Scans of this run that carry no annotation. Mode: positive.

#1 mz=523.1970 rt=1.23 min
{141.0564, 167}|{152.0355, 164}|{155.0300, 170}|{161.0104, 250}|{207.0537, 151}|{208.0917, 180}|{241.0665, 148}|{258.1088, 218}|{263.1562, 148}|{273.0935, 999}|{274.0940, 154}|{281.1855, 167}|{291.0010, 186}|{312.9512, 161}|{327.8658, 241}|{335.0219, 148}|{336.6920, 225}|{346.8908, 167}|{372.8997, 154}|{386.4720, 235}|{400.0120, 167}|{438.0649, 138}|{451.4744, 183}|{454.2400, 215}|{513.9103, 170}|{521.1133, 148}|{521.1497, 141}|{521.3178, 186}

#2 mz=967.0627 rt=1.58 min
{818.9006, 71}|{878.3621, 146}|{880.6934, 61}|{901.7007, 151}|{917.0159, 87}|{918.4146, 47}|{921.0702, 64}|{921.8555, 66}|{921.9216, 92}|{922.0154, 999}|{922.1199, 64}|{923.0095, 290}|{923.7225, 66}|{924.2681, 57}|{931.2100, 54}

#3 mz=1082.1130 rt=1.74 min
{144.0804, 999}|{146.0879, 101}|{157.0528, 135}|{161.1053, 979}|{162.1110, 113}|{240.2028, 169}|{240.2553, 68}|{277.1391, 97}|{382.7450, 70}|{450.2325, 101}|{835.8040, 70}|{837.6691, 58}|{855.0904, 186}|{862.9706, 145}|{863.8127, 84}|{922.0183, 60}|{930.8014, 72}|{943.9440, 97}|{943.9988, 87}|{944.0167, 84}|{945.9996, 87}|{946.3607, 43}|{960.8544, 89}|{978.6693, 43}

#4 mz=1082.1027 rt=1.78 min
{117.0568, 60}|{117.0719, 113}|{144.0801, 999}|{145.0602, 72}|{145.0831, 202}|{147.0636, 45}|{155.0565, 51}|{158.9590, 47}|{161.1069, 615}|{162.1069, 133}|{163.1133, 118}|{247.1240, 47}|{584.4472, 69}|{849.5068, 43}|{921.9818, 43}|{944.9651, 43}|{945.9993, 53}

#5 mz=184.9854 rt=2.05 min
{97.9683, 236}|{98.9589, 181}|{100.9327, 216}|{100.9567, 212}|{101.9489, 999}|{102.9722, 134}|{109.9904, 126}|{116.9721, 220}|{118.8919, 224}|{118.9655, 240}|{119.0222, 228}|{119.9576, 161}|{120.8704, 189}|{126.9689, 212}|{128.9612, 157}|{130.9622, 142}|{134.9411, 236}|{137.0810, 208}|{151.0360, 189}|{163.0320, 142}|{163.0752, 71}|{163.0970, 47}|{172.9671, 224}

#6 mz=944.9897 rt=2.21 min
{107.9648, 200}|{125.9506, 117}|{142.0083, 122}|{620.8354, 180}|{628.2908, 239}|{640.3503, 249}|{655.7770, 175}|{658.9967, 283}|{835.6597, 132}|{840.7070, 102}|{927.3918, 88}|{937.9244, 175}|{945.0010, 999}

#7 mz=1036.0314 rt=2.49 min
{115.0373, 144}|{219.9314, 59}|{465.2152, 97}|{731.9556, 97}|{756.8614, 82}|{854.8749, 53}|{857.7169, 50}|{873.2612, 209}|{887.2429, 135}|{895.8293, 97}|{906.4993, 100}|{934.1254, 65}|{940.7732, 65}|{943.9911, 999}|{945.0173, 188}|{946.0117, 115}|{955.0986, 76}|{962.6848, 129}

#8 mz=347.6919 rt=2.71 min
{107.0961, 298}|{114.0938, 303}|{120.0645, 309}|{136.0446, 314}|{139.0819, 999}|{144.1031, 309}|{158.0546, 293}|{165.0969, 298}|{177.0974, 282}|{187.0358, 366}|{195.0066, 434}|{211.0500, 324}|{215.0566, 424}|{215.0858, 277}|{216.0237, 345}|{222.9910, 303}|{229.1200, 314}|{233.0688, 371}|{235.1010, 298}|{242.1625, 314}|{248.0982, 303}|{251.0630, 298}|{267.1335, 356}|{276.1403, 319}|{301.1166, 314}|{302.1189, 303}|{314.6898, 314}|{339.0630, 303}

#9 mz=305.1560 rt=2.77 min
{97.0247, 101}|{105.0311, 112}|{110.0760, 87}|{131.0101, 97}|{131.9754, 94}|{134.0607, 109}|{136.0439, 97}|{136.0764, 97}|{139.0946, 102}|{139.9997, 89}|{143.0443, 102}|{146.9262, 99}|{154.0274, 104}|{163.0092, 101}|{163.0829, 99}|{172.0420, 101}|{176.1224, 89}|{183.1047, 87}|{185.1030, 107}|{188.0742, 90}|{189.1292, 101}|{202.9622, 97}|{204.0865, 97}|{239.0907, 118}|{249.0709, 90}|{263.9002, 123}|{288.9849, 95}|{305.1573, 999}

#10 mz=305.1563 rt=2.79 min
{44.9321, 102}|{98.0368, 124}|{120.0820, 100}|{128.0703, 106}|{130.1006, 100}|{146.8828, 106}|{152.9866, 126}|{158.0946, 113}|{159.0750, 111}|{163.0343, 124}|{169.0531, 106}|{173.1270, 102}|{174.9911, 106}|{187.0685, 104}|{204.0637, 140}|{211.1057, 144}|{213.0882, 129}|{215.0128, 131}|{221.0871, 111}|{224.1783, 102}|{231.9987, 113}|{232.9379, 113}|{233.1186, 131}|{238.0824, 109}|{257.0232, 136}|{283.9492, 113}|{293.1782, 106}|{305.1572, 999}

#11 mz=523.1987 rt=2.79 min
{144.0648, 80}|{148.9595, 66}|{165.0764, 68}|{166.0546, 126}|{170.0820, 78}|{183.1101, 73}|{196.0557, 94}|{199.0515, 71}|{201.0529, 64}|{213.0795, 68}|{241.0672, 258}|{255.0824, 603}|{257.0934, 71}|{273.0932, 999}|{274.0988, 68}|{275.0983, 109}|{298.0679, 65}|{313.1312, 64}|{326.1064, 97}|{329.6633, 70}|{339.9797, 67}|{353.6514, 66}|{376.1200, 68}|{395.4863, 91}|{399.0419, 71}|{432.4809, 74}|{446.1584, 68}|{466.1646, 66}

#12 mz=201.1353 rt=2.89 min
{103.0531, 78}|{115.0565, 92}|{116.0513, 82}|{117.9369, 61}|{127.0541, 81}|{127.9688, 62}|{130.0644, 999}|{131.0665, 78}|{142.0653, 83}|{143.0703, 196}|{144.0798, 340}|{145.0849, 143}|{146.0542, 75}|{151.0043, 101}|{154.0686, 106}|{156.0627, 63}|{157.0865, 89}|{158.0920, 61}|{158.9692, 76}|{170.0866, 77}|{170.9551, 59}|{171.0919, 956}|{172.0912, 167}|{176.9803, 83}|{185.1085, 243}|{186.1138, 742}|{187.1178, 166}|{188.1227, 68}

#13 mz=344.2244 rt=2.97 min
{116.0674, 195}|{127.0900, 247}|{133.0854, 963}|{134.0890, 215}|{166.0879, 221}|{177.1102, 439}|{186.1224, 202}|{187.1079, 999}|{203.9670, 241}|{215.0974, 215}|{218.0525, 211}|{223.0919, 195}|{233.0851, 241}|{245.0574, 368}|{252.9300, 199}|{255.0585, 231}|{255.1504, 199}|{259.0948, 254}|{268.0768, 211}|{279.1405, 221}|{283.1850, 205}|{296.0372, 218}|{296.8768, 199}|{297.0037, 199}|{302.1118, 238}|{327.1910, 280}|{327.2136, 358}|{336.0827, 250}

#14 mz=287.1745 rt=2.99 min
{98.1058, 176}|{103.0554, 202}|{105.0696, 999}|{106.0766, 227}|{110.0632, 119}|{110.0764, 130}|{113.1074, 123}|{115.0864, 130}|{123.1082, 121}|{129.1025, 140}|{130.0653, 128}|{132.0051, 115}|{132.0348, 157}|{132.0806, 123}|{135.0614, 136}|{149.0129, 117}|{151.0850, 123}|{157.0786, 244}|{159.0945, 125}|{160.0700, 123}|{161.1040, 155}|{167.0639, 119}|{177.0294, 121}|{190.1239, 123}|{197.0154, 121}|{201.1149, 119}|{205.0969, 123}|{253.1043, 132}

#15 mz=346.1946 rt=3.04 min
{120.0840, 503}|{129.1025, 850}|{132.1035, 586}|{139.0759, 471}|{145.0531, 471}|{150.0570, 487}|{184.9649, 818}|{188.0634, 487}|{197.0383, 850}|{205.0918, 595}|{212.0959, 545}|{215.1150, 495}|{217.0634, 578}|{219.9847, 512}|{223.0653, 528}|{228.0928, 512}|{232.9850, 619}|{233.0244, 471}|{239.0477, 850}|{242.0975, 471}|{250.1400, 495}|{258.1337, 999}|{259.1429, 487}|{277.1856, 471}|{284.1069, 520}|{290.1546, 570}|{305.0699, 471}|{326.1137, 545}

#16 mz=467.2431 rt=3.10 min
{102.0596, 161}|{114.0620, 152}|{120.0815, 145}|{143.1206, 154}|{145.0987, 143}|{148.0623, 138}|{178.1010, 176}|{182.0776, 138}|{185.0517, 136}|{201.0925, 154}|{211.1377, 147}|{227.0811, 140}|{244.1487, 172}|{264.1377, 147}|{281.1257, 154}|{318.1202, 149}|{318.1472, 161}|{345.1183, 190}|{351.1635, 140}|{351.1971, 161}|{366.6854, 161}|{384.9835, 158}|{409.4707, 143}|{415.1109, 149}|{433.1454, 212}|{457.4489, 165}|{465.2437, 181}|{467.2430, 999}

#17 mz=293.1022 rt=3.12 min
{120.0842, 112}|{141.0284, 120}|{142.0654, 113}|{142.1247, 102}|{144.0458, 102}|{144.1103, 105}|{164.0961, 117}|{181.0425, 117}|{182.0788, 188}|{184.0864, 128}|{185.0499, 122}|{195.0845, 275}|{207.0484, 112}|{209.0665, 143}|{220.0835, 293}|{222.0995, 326}|{223.1011, 135}|{243.0802, 108}|{247.0999, 176}|{248.0786, 133}|{250.0925, 185}|{250.9308, 108}|{251.0703, 228}|{252.0754, 215}|{262.0892, 112}|{276.0778, 105}|{282.0511, 110}|{293.1064, 999}

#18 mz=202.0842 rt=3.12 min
{92.0619, 173}|{94.8553, 133}|{114.9521, 146}|{115.0553, 517}|{116.0521, 263}|{117.0531, 225}|{119.9599, 135}|{120.9538, 162}|{130.0614, 257}|{130.9852, 133}|{132.0807, 165}|{134.0596, 152}|{140.9622, 192}|{141.0591, 135}|{142.0665, 458}|{143.0723, 861}|{144.0439, 999}|{145.0517, 430}|{154.0645, 141}|{158.9718, 149}|{159.9720, 154}|{160.0744, 541}|{161.0259, 195}|{168.9731, 295}|{170.0590, 162}|{171.0672, 268}|{176.9793, 141}|{186.1090, 187}

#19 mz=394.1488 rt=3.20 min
{97.0569, 66}|{99.0642, 67}|{110.0740, 60}|{121.0652, 999}|{122.0662, 94}|{129.1034, 52}|{134.9505, 52}|{136.0724, 121}|{137.0579, 62}|{152.0677, 54}|{162.0867, 71}|{174.0920, 80}|{183.1210, 53}|{186.0906, 265}|{202.0884, 72}|{204.1056, 64}|{210.0344, 62}|{212.0466, 54}|{216.1088, 56}|{243.0833, 71}|{246.1171, 59}|{249.0961, 52}|{252.1301, 52}|{253.1740, 53}|{255.0981, 85}|{276.9538, 56}|{323.0948, 52}|{358.6657, 52}

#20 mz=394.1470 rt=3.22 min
{96.0471, 217}|{120.0794, 450}|{121.0391, 191}|{121.0656, 999}|{130.0325, 191}|{132.0814, 358}|{145.0819, 230}|{149.0203, 233}|{167.0461, 191}|{172.0677, 200}|{177.1022, 184}|{188.9159, 223}|{195.0838, 204}|{197.1357, 230}|{198.0309, 207}|{200.0327, 184}|{214.1121, 181}|{218.0879, 214}|{222.8929, 230}|{242.0573, 187}|{247.1055, 194}|{249.1306, 187}|{256.1020, 299}|{276.1727, 207}|{278.0246, 237}|{303.1091, 187}|{307.0894, 187}|{335.1350, 200}

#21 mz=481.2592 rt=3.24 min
{102.0536, 178}|{107.0488, 152}|{136.0703, 314}|{137.0766, 157}|{155.1137, 144}|{162.0503, 152}|{164.0503, 162}|{167.0256, 155}|{180.1012, 165}|{183.1184, 147}|{186.0982, 152}|{191.1106, 147}|{227.1742, 149}|{244.0991, 180}|{263.0858, 152}|{267.1070, 255}|{270.1830, 155}|{330.0938, 209}|{339.1402, 185}|{355.0079, 152}|{365.2083, 149}|{373.1120, 170}|{386.1755, 147}|{414.1142, 149}|{429.0984, 149}|{478.4090, 147}|{479.2233, 160}|{481.2658, 999}

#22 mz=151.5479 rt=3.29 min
{90.9026, 55}|{99.9873, 42}|{100.9907, 53}|{105.0322, 58}|{107.0219, 65}|{108.0703, 71}|{110.9735, 50}|{112.1296, 68}|{112.9614, 53}|{114.9819, 53}|{116.9320, 70}|{118.0688, 71}|{120.0799, 135}|{120.9777, 73}|{127.0025, 60}|{128.0476, 83}|{132.0806, 63}|{134.0970, 132}|{134.9435, 129}|{135.1038, 999}|{136.1068, 164}|{137.1160, 67}|{140.9881, 56}|{141.0424, 80}|{143.0062, 57}

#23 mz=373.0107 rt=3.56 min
{130.0632, 44}|{204.0687, 41}|{207.0772, 53}|{220.0828, 74}|{221.0951, 95}|{222.0955, 54}|{248.0853, 59}|{249.0901, 48}|{251.0676, 613}|{252.0713, 108}|{262.0577, 47}|{265.0838, 57}|{275.0872, 52}|{288.9814, 41}|{291.0877, 435}|{292.0936, 254}|{293.0974, 54}|{300.0080, 51}|{301.0068, 55}|{302.9993, 41}|{328.9789, 53}|{329.9961, 46}|{330.9749, 69}|{331.9850, 35}|{356.9830, 37}|{357.9947, 37}|{371.0136, 694}|{373.0112, 999}

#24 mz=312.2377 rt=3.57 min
{100.0526, 367}|{120.0808, 200}|{121.0631, 170}|{124.1104, 200}|{127.0722, 185}|{137.0718, 173}|{154.1237, 167}|{158.0596, 176}|{166.0111, 210}|{171.1322, 185}|{181.0183, 307}|{196.1707, 999}|{198.8747, 179}|{203.9188, 210}|{208.0891, 182}|{209.9248, 176}|{213.2009, 486}|{223.1366, 200}|{224.1932, 185}|{229.0797, 188}|{241.0829, 167}|{243.0397, 167}|{245.0575, 188}|{253.0156, 185}|{257.1317, 231}|{260.9402, 213}|{279.1207, 234}|{285.9448, 179}

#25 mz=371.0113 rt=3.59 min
{62.9675, 228}|{120.0846, 217}|{146.1313, 210}|{155.1236, 203}|{162.0500, 206}|{168.0482, 213}|{181.0853, 220}|{187.0278, 231}|{187.1094, 213}|{197.0687, 217}|{207.0713, 420}|{217.1251, 228}|{225.0960, 238}|{233.1127, 306}|{240.0273, 213}|{248.0795, 231}|{251.0688, 615}|{263.0534, 224}|{265.0812, 235}|{266.0963, 345}|{275.0075, 235}|{275.0483, 206}|{291.0897, 316}|{292.0923, 651}|{293.1341, 217}|{330.9741, 228}|{356.1149, 220}|{371.0136, 999}

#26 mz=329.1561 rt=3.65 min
{100.0570, 102}|{107.0858, 123}|{128.0588, 117}|{137.0601, 123}|{141.0991, 130}|{150.1008, 108}|{154.0494, 121}|{166.0751, 99}|{173.1322, 100}|{181.0370, 106}|{182.0469, 125}|{192.0575, 125}|{194.0018, 117}|{200.0495, 115}|{208.0804, 110}|{208.1436, 108}|{220.0053, 119}|{240.1165, 126}|{241.1569, 106}|{252.1394, 112}|{257.0805, 112}|{266.0636, 110}|{271.0503, 99}|{287.1776, 113}|{288.1058, 110}|{292.2214, 100}|{311.2849, 112}|{329.1547, 999}

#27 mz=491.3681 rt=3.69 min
{115.0417, 146}|{116.0707, 236}|{120.0820, 250}|{123.0706, 155}|{134.0987, 224}|{170.0976, 146}|{173.0458, 160}|{193.0799, 158}|{193.9714, 163}|{198.0560, 146}|{204.0780, 151}|{227.1410, 160}|{253.0504, 155}|{261.0430, 172}|{270.0291, 167}|{277.1458, 148}|{281.1125, 153}|{301.1787, 170}|{307.1241, 148}|{315.1453, 148}|{324.1472, 151}|{332.0852, 148}|{340.1008, 148}|{348.1861, 153}|{369.0824, 155}|{459.1742, 160}|{473.3545, 212}|{491.3654, 999}

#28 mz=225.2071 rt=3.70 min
{101.9479, 254}|{105.0710, 239}|{107.0879, 219}|{109.1011, 150}|{117.9834, 178}|{125.0589, 188}|{136.0880, 170}|{137.0578, 219}|{141.0307, 163}|{144.0004, 155}|{145.1012, 170}|{146.1289, 165}|{154.1386, 173}|{158.9667, 150}|{159.9468, 170}|{167.0620, 239}|{177.1434, 150}|{180.0503, 175}|{185.0700, 559}|{195.1790, 165}|{202.9537, 147}|{207.0169, 150}|{207.1944, 300}|{208.2011, 153}|{211.1983, 165}|{216.2023, 590}|{223.1909, 193}|{225.2093, 999}

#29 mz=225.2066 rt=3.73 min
{95.0841, 154}|{101.9515, 289}|{105.9501, 135}|{115.0567, 201}|{118.9463, 154}|{126.9668, 256}|{127.0453, 157}|{130.0394, 195}|{131.0854, 146}|{133.1051, 135}|{133.1326, 182}|{137.0253, 138}|{143.9813, 135}|{145.0987, 149}|{163.0424, 165}|{167.0538, 143}|{178.9226, 184}|{180.0103, 168}|{185.0679, 135}|{189.0773, 173}|{191.9534, 140}|{194.1128, 187}|{207.1888, 198}|{208.2050, 270}|{210.1905, 171}|{212.1974, 275}|{216.2047, 674}|{225.2073, 999}

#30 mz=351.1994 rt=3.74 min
{105.0670, 107}|{113.0596, 999}|{120.0755, 157}|{127.0498, 115}|{131.0649, 160}|{171.0672, 160}|{175.0307, 105}|{208.1036, 120}|{214.0510, 105}|{216.0794, 107}|{218.1380, 111}|{224.2023, 143}|{228.0568, 118}|{230.1051, 120}|{231.1508, 141}|{234.0982, 113}|{240.1167, 105}|{241.0675, 109}|{245.0358, 120}|{246.1492, 109}|{253.0664, 134}|{254.9377, 153}|{258.0453, 118}|{285.1747, 143}|{324.1617, 118}|{331.0851, 143}|{333.2396, 122}|{349.1809, 355}

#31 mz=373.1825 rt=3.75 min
{105.0681, 33}|{123.0795, 34}|{144.0458, 29}|{152.0161, 28}|{167.0075, 40}|{169.0610, 29}|{183.0941, 30}|{196.1283, 27}|{214.1180, 27}|{214.8554, 29}|{220.0793, 29}|{225.0643, 30}|{235.1041, 34}|{240.0674, 38}|{247.1775, 27}|{253.0632, 36}|{256.1053, 32}|{263.0534, 28}|{279.0809, 28}|{284.9798, 28}|{287.1466, 107}|{292.1026, 28}|{302.1225, 31}|{311.0184, 32}|{326.3080, 33}|{344.1871, 30}|{371.2666, 29}|{373.1833, 999}

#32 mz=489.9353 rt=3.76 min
{144.0840, 130}|{169.1205, 136}|{172.0734, 154}|{174.0833, 134}|{175.0413, 134}|{178.0983, 134}|{188.9268, 128}|{195.0817, 174}|{212.0669, 147}|{233.9581, 242}|{249.1275, 130}|{253.1677, 139}|{272.9608, 189}|{289.8789, 143}|{292.9058, 143}|{302.9439, 143}|{303.9572, 999}|{307.1348, 134}|{336.1743, 130}|{351.0180, 156}|{356.3965, 139}|{366.1711, 139}|{385.6593, 134}|{386.9854, 132}|{388.8550, 158}|{411.1588, 169}|{412.4633, 136}|{472.3427, 136}

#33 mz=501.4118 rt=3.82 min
{121.1003, 95}|{133.0865, 97}|{135.1192, 100}|{170.0429, 92}|{180.0875, 100}|{207.0453, 98}|{211.0593, 88}|{213.0851, 98}|{213.1636, 88}|{223.1483, 94}|{229.1337, 111}|{247.0396, 102}|{264.0092, 108}|{270.1319, 98}|{279.0672, 92}|{295.2125, 109}|{319.9006, 94}|{326.9622, 97}|{375.1670, 88}|{397.1634, 109}|{404.0985, 89}|{412.9641, 108}|{414.1216, 100}|{451.1999, 89}|{459.4003, 411}|{460.4010, 120}|{481.1829, 91}|{501.4167, 999}

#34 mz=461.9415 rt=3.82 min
{159.0820, 99}|{178.1228, 116}|{189.0798, 100}|{190.0717, 111}|{201.1233, 114}|{224.1990, 109}|{225.0401, 102}|{231.1172, 106}|{244.0520, 111}|{246.9605, 999}|{248.1164, 104}|{261.1039, 112}|{265.0517, 128}|{272.9867, 116}|{275.9682, 422}|{289.0659, 129}|{295.2022, 104}|{302.0578, 100}|{305.7443, 106}|{315.0674, 112}|{325.1223, 121}|{336.0826, 143}|{356.1068, 104}|{359.1176, 117}|{402.8767, 124}|{426.1962, 112}|{459.2932, 111}|{461.9395, 490}

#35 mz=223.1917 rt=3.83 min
{107.0889, 314}|{110.0970, 298}|{113.1074, 261}|{122.0482, 377}|{126.1281, 345}|{130.0596, 267}|{133.0062, 277}|{133.0360, 335}|{139.1344, 319}|{142.9804, 314}|{146.1071, 309}|{152.9892, 303}|{158.9690, 324}|{159.9466, 288}|{164.2030, 309}|{165.0533, 277}|{174.1627, 303}|{175.0700, 272}|{194.1375, 267}|{196.1643, 319}|{199.9987, 293}|{201.1854, 277}|{206.1471, 575}|{208.2018, 999}|{209.1916, 324}|{210.2016, 282}|{211.1981, 293}|{215.1965, 324}

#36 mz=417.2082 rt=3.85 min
{95.0859, 105}|{115.0523, 105}|{120.0841, 101}|{121.1025, 99}|{143.1109, 109}|{161.9640, 107}|{171.0670, 133}|{175.1096, 114}|{180.0582, 103}|{187.0575, 105}|{201.0076, 101}|{212.9690, 101}|{219.1294, 101}|{241.0920, 103}|{279.0806, 155}|{281.9338, 114}|{284.1671, 101}|{285.1240, 127}|{298.9825, 114}|{311.0988, 150}|{317.1268, 105}|{325.0614, 107}|{327.1170, 157}|{336.2141, 110}|{340.0566, 125}|{389.7264, 137}|{399.2167, 105}|{417.2114, 999}

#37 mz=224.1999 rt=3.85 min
{101.9521, 86}|{105.0750, 69}|{116.0020, 64}|{119.1243, 76}|{126.9465, 64}|{126.9662, 73}|{138.9613, 83}|{140.0468, 79}|{141.9372, 83}|{143.0514, 73}|{144.0504, 91}|{145.1345, 66}|{148.0839, 82}|{150.0521, 81}|{150.1276, 73}|{159.0143, 78}|{163.0193, 78}|{180.0101, 70}|{180.1731, 74}|{196.1643, 65}|{206.1865, 68}|{206.9938, 73}|{208.2057, 86}|{215.2007, 103}|{216.2007, 69}|{219.0293, 70}|{222.1862, 184}|{224.1998, 999}

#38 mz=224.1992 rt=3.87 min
{95.0647, 51}|{96.0830, 97}|{101.9497, 95}|{107.0552, 58}|{109.1021, 54}|{118.1122, 70}|{125.1213, 56}|{128.9839, 62}|{137.1208, 52}|{138.1293, 65}|{154.1361, 64}|{161.0233, 74}|{163.1491, 61}|{165.9778, 66}|{167.0461, 54}|{180.1358, 54}|{181.1618, 67}|{201.1751, 64}|{202.9679, 58}|{208.2124, 60}|{209.1873, 56}|{210.1871, 85}|{213.1144, 57}|{214.0626, 54}|{215.1938, 115}|{217.1133, 72}|{222.2190, 105}|{224.1997, 999}

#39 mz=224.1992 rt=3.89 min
{96.9365, 64}|{96.9992, 88}|{99.9667, 66}|{101.9504, 100}|{116.0685, 67}|{116.9751, 67}|{121.1135, 73}|{139.0242, 80}|{142.9753, 67}|{149.0227, 70}|{161.1344, 87}|{172.0263, 68}|{176.1461, 68}|{184.9568, 69}|{186.0844, 87}|{188.9240, 73}|{196.1676, 68}|{201.1849, 68}|{206.1887, 155}|{207.0340, 66}|{208.2025, 100}|{209.1843, 78}|{210.1803, 75}|{211.1606, 72}|{215.1934, 160}|{216.1875, 81}|{219.0824, 75}|{224.1987, 999}

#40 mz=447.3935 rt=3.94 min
{103.0551, 87}|{120.0863, 95}|{123.0440, 94}|{130.0506, 82}|{136.0183, 87}|{146.1167, 84}|{159.0996, 114}|{179.0342, 94}|{179.9087, 88}|{195.1149, 94}|{199.1806, 90}|{223.1894, 79}|{224.1997, 103}|{226.2210, 79}|{239.2155, 91}|{242.1035, 81}|{244.1609, 79}|{265.1230, 79}|{275.9410, 119}|{278.2434, 87}|{320.0538, 94}|{322.0757, 79}|{333.9626, 87}|{338.1619, 106}|{349.1187, 88}|{361.9670, 81}|{365.0823, 88}|{447.3947, 999}

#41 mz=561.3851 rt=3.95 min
{117.1020, 187}|{128.0633, 163}|{147.1144, 163}|{161.9868, 169}|{185.0920, 178}|{223.0414, 166}|{224.1931, 213}|{236.1548, 175}|{243.1358, 163}|{269.9995, 169}|{293.0623, 196}|{327.2466, 202}|{337.1562, 199}|{343.2422, 181}|{347.2210, 202}|{359.7328, 190}|{364.1627, 169}|{390.0880, 169}|{395.1909, 199}|{414.9118, 169}|{447.3943, 999}|{448.3978, 394}|{451.5044, 187}|{468.1344, 196}|{472.1649, 193}|{483.1516, 193}|{503.2918, 293}|{527.3839, 181}

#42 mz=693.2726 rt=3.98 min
{124.0791, 153}|{138.0891, 508}|{166.0499, 165}|{229.1549, 165}|{297.1237, 168}|{303.1336, 360}|{357.1062, 190}|{358.1159, 150}|{359.1216, 269}|{362.1439, 222}|{373.1384, 400}|{374.1504, 160}|{390.1437, 651}|{391.1468, 999}|{392.1475, 365}|{396.1331, 158}|{428.1575, 187}|{446.0826, 150}|{457.1942, 205}|{498.1878, 239}|{500.1982, 165}|{527.2178, 210}|{529.2366, 150}|{575.4373, 155}|{599.2626, 225}|{643.2205, 212}|{661.2467, 491}|{693.2799, 910}

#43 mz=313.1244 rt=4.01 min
{98.9809, 224}|{109.0635, 207}|{115.0565, 255}|{125.0232, 241}|{133.0245, 234}|{140.9147, 203}|{144.0337, 193}|{144.0790, 203}|{148.0475, 224}|{157.1051, 286}|{170.0613, 999}|{174.0183, 196}|{174.9068, 200}|{178.0794, 220}|{184.0240, 190}|{184.8835, 203}|{200.0330, 334}|{209.0834, 196}|{210.0889, 214}|{214.0711, 190}|{214.9105, 217}|{218.0449, 248}|{219.0557, 255}|{233.1457, 203}|{238.0669, 196}|{245.1129, 196}|{275.0325, 196}|{291.2151, 203}

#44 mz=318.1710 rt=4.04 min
{106.0626, 185}|{107.0157, 182}|{115.0352, 213}|{120.0810, 197}|{126.0321, 210}|{127.0563, 327}|{134.0630, 185}|{144.0791, 194}|{145.0769, 197}|{152.0348, 321}|{157.0677, 222}|{167.0871, 339}|{168.0965, 197}|{169.1307, 244}|{170.0633, 219}|{173.1059, 330}|{184.0754, 222}|{184.1132, 321}|{201.1100, 210}|{201.1363, 213}|{212.1014, 194}|{215.1207, 314}|{223.1904, 185}|{229.1314, 999}|{230.1329, 324}|{257.1272, 305}|{262.1533, 280}|{294.0203, 231}

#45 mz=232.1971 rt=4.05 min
{138.1264, 46}|{194.1883, 43}|{195.1775, 81}|{196.1680, 46}|{206.1918, 40}|{208.2054, 169}|{209.1947, 999}|{210.1870, 141}|{211.1880, 48}|{214.1848, 42}|{223.1914, 458}|{232.1955, 46}

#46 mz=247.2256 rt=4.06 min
{91.0716, 58}|{98.0965, 378}|{110.0974, 72}|{111.0448, 79}|{112.1160, 97}|{126.1070, 55}|{127.0983, 999}|{127.1264, 62}|{139.0406, 69}|{143.0823, 115}|{149.0184, 55}|{154.1558, 90}|{157.0878, 55}|{159.0494, 58}|{163.0753, 62}|{170.1588, 66}|{171.1503, 113}|{179.0078, 75}|{183.1502, 352}|{184.1487, 175}|{184.8918, 56}|{185.1300, 63}|{188.9185, 69}|{191.1654, 57}|{200.0073, 73}|{207.1771, 55}|{207.9886, 59}|{240.1936, 64}

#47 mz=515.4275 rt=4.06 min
{109.0678, 150}|{117.0555, 172}|{120.0797, 161}|{126.0656, 156}|{203.1408, 166}|{208.0775, 153}|{269.1304, 153}|{283.1080, 194}|{286.0725, 156}|{295.1374, 147}|{304.1562, 169}|{311.1305, 153}|{346.9171, 147}|{359.8499, 158}|{368.2492, 156}|{374.9860, 153}|{376.1122, 186}|{379.1093, 177}|{387.1730, 172}|{418.5032, 161}|{429.2504, 156}|{438.0695, 150}|{442.1612, 158}|{445.6708, 150}|{473.4241, 262}|{474.4271, 147}|{512.2339, 156}|{515.4308, 999}

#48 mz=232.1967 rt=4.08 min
{95.0860, 117}|{96.0822, 193}|{105.0662, 171}|{139.0425, 97}|{143.0848, 102}|{160.1392, 109}|{177.0798, 101}|{180.1689, 96}|{188.9678, 105}|{192.9969, 111}|{194.1895, 162}|{195.1763, 160}|{196.1682, 168}|{202.1832, 111}|{208.1989, 97}|{209.1951, 999}|{210.1824, 427}|{210.2140, 94}|{217.1874, 245}|{220.1796, 102}|{222.2047, 108}|{223.1913, 711}|{223.2220, 151}|{224.2008, 585}|{225.2044, 138}|{230.1986, 186}

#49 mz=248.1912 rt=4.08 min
{96.0817, 78}|{98.0987, 77}|{116.0964, 51}|{127.1001, 279}|{132.1104, 51}|{132.1264, 84}|{133.1200, 103}|{140.1238, 56}|{147.1144, 73}|{168.1355, 96}|{175.1412, 51}|{181.1490, 49}|{192.0856, 81}|{193.1808, 56}|{194.1900, 99}|{206.1862, 64}|{216.1838, 60}|{217.1836, 53}|{220.0880, 49}|{224.9238, 50}|{225.1897, 999}|{226.1941, 125}|{230.1771, 157}|{231.1810, 49}|{232.1048, 51}|{239.1860, 900}|{240.1886, 122}|{248.1936, 219}

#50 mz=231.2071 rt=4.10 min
{96.0803, 52}|{97.0815, 29}|{117.0697, 29}|{123.9907, 29}|{127.1192, 28}|{135.1144, 40}|{138.1258, 33}|{147.1337, 29}|{160.1254, 28}|{167.1461, 29}|{172.0967, 36}|{176.1091, 32}|{194.1896, 48}|{196.1686, 46}|{208.2044, 139}|{209.1926, 113}|{210.1856, 55}|{211.1172, 34}|{213.1985, 29}|{217.1885, 56}|{218.1877, 30}|{222.1994, 101}|{223.1914, 60}|{224.2009, 170}|{224.8730, 30}|{225.2030, 63}|{231.2071, 999}

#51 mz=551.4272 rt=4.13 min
{115.0886, 34}|{115.9613, 27}|{123.0440, 32}|{130.0461, 33}|{135.0499, 32}|{139.0735, 32}|{154.0471, 27}|{166.1290, 27}|{180.0396, 30}|{181.0959, 33}|{183.1451, 29}|{202.1153, 35}|{217.0574, 29}|{241.0657, 29}|{265.1017, 28}|{281.1358, 28}|{288.1228, 28}|{291.0760, 28}|{312.2373, 28}|{347.9595, 28}|{391.0871, 27}|{397.0486, 29}|{452.8122, 36}|{509.4204, 116}|{510.4249, 72}|{522.2776, 27}|{533.2916, 27}|{551.4305, 999}

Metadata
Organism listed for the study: Scleractinia
Acquired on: maXis
Preparation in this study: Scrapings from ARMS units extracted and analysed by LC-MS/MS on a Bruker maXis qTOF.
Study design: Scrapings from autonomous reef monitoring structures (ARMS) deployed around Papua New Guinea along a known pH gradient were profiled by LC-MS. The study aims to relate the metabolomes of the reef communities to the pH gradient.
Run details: material: ARMS unit scrapings; setting: coral reef with pH gradient, Papua New Guinea; method: maXis qTOF LC-MS
Project: Papua New Guinea pH gradient ARMS
